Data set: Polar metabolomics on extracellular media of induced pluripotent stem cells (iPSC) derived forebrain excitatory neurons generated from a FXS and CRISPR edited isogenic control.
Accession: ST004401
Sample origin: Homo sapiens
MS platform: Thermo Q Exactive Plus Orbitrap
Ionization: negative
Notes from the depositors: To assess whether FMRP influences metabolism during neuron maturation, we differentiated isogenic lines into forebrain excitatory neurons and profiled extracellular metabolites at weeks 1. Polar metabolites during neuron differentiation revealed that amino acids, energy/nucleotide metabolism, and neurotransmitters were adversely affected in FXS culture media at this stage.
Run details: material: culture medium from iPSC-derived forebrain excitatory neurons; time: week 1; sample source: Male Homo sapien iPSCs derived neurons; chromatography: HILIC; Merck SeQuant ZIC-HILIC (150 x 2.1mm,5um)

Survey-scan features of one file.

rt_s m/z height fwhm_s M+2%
298 401.133 4.9e4 14 -
298 304.152 4.8e4 10 -
298 113.023 4.7e4 6 -
298 245.104 4.5e4 4 -
298 137.939 4.2e4 14 -
298 376.163 4.0e4 21 -
298 235.134 3.8e4 16 -
299 550.150 5.8e4 12 -
299 539.198 4.9e4 17 -
299 551.150 3.8e4 13 -
299 516.200 3.7e4 14 -
299 562.222 3.6e4 16 -
300 385.071 2.4e5 9 -
300 164.056 2.1e5 9 -
300 164.003 2.0e5 10 -
300 133.065 1.2e5 210 -
300 339.200 1.0e5 28 -
300 152.071 6.6e4 19 -
300 178.050 5.6e4 27 -
300 244.120 5.5e4 33 -
300 417.102 5.4e4 29 -
300 353.115 5.1e4 26 -
300 254.116 4.9e4 16 -
300 343.073 4.6e4 16 -
300 233.068 4.1e4 7 -
300 97.162 4.0e4 6 -
300 232.120 3.9e4 4 -
300 223.039 3.7e4 4 -
300 244.096 3.2e4 4 -
301 204.064 2.8e5 24 -
301 228.089 2.8e5 30 -
301 174.066 2.7e5 21 -
301 152.001 2.0e5 19 -
301 164.092 1.9e5 7 -
301 110.024 1.9e5 109 -
301 158.054 1.5e5 17 -
301 172.051 1.4e5 43 -
301 232.084 1.4e5 4 -
301 224.094 1.4e5 37 -
301 135.970 1.3e5 167 -
301 205.061 1.2e5 11 -
301 267.100 1.1e5 10 -
301 135.044 1.0e5 42 -
301 189.041 1.0e5 108 -
301 235.073 9.9e4 5 -
301 217.084 9.8e4 6 -
301 139.006 9.8e4 29 -
301 160.070 9.4e4 41 -
301 97.003 9.3e4 29 -
301 146.060 9.3e4 19 -
301 146.046 9.0e4 10 -
301 249.089 9.0e4 13 -
301 108.044 8.2e4 40 -
301 296.127 7.4e4 11 -
301 270.111 7.1e4 16 -
301 205.092 7.0e4 16 -
301 238.073 6.9e4 55 -
301 126.030 6.8e4 7 -
301 245.079 6.4e4 7 -
301 201.041 6.3e4 16 -
301 279.100 5.9e4 7 -
301 280.132 5.7e4 19 -
301 199.098 5.6e4 9 -
301 230.093 5.4e4 15 -
301 226.092 5.4e4 4 -
301 451.134 5.3e4 11 -
301 269.104 5.3e4 19 -
301 281.151 5.0e4 53 -
301 136.039 4.9e4 19 -
301 457.271 4.8e4 24 -
301 270.100 4.8e4 6 -
301 310.108 4.7e4 14 -
301 283.131 4.7e4 6 -
301 298.106 4.6e4 4 -
301 225.077 4.5e4 7 -
301 279.112 4.4e4 4 -
301 292.132 4.4e4 20 -
301 162.042 4.3e4 9 -
301 311.114 4.3e4 24 -
301 312.122 4.0e4 4 -
301 231.108 3.7e4 6 -
301 337.154 3.7e4 4 -
301 222.062 3.7e4 9 -
301 267.137 3.7e4 4 -
301 321.122 3.7e4 10 -
302 578.187 4.0e4 22 -
303 192.066 2.8e5 26 -
303 338.037 2.0e5 26 5
303 375.160 1.9e5 19 -
303 162.055 1.7e5 26 -
303 266.119 1.3e5 17 -
303 267.066 1.1e5 18 -
303 104.024 1.1e5 37 -
303 187.073 1.0e5 17 -
303 215.068 8.5e4 23 -
303 229.072 7.9e4 46 -
303 189.089 7.8e4 11 -
303 202.108 7.4e4 21 -
303 139.014 7.3e4 84 -
303 215.057 7.3e4 107 -
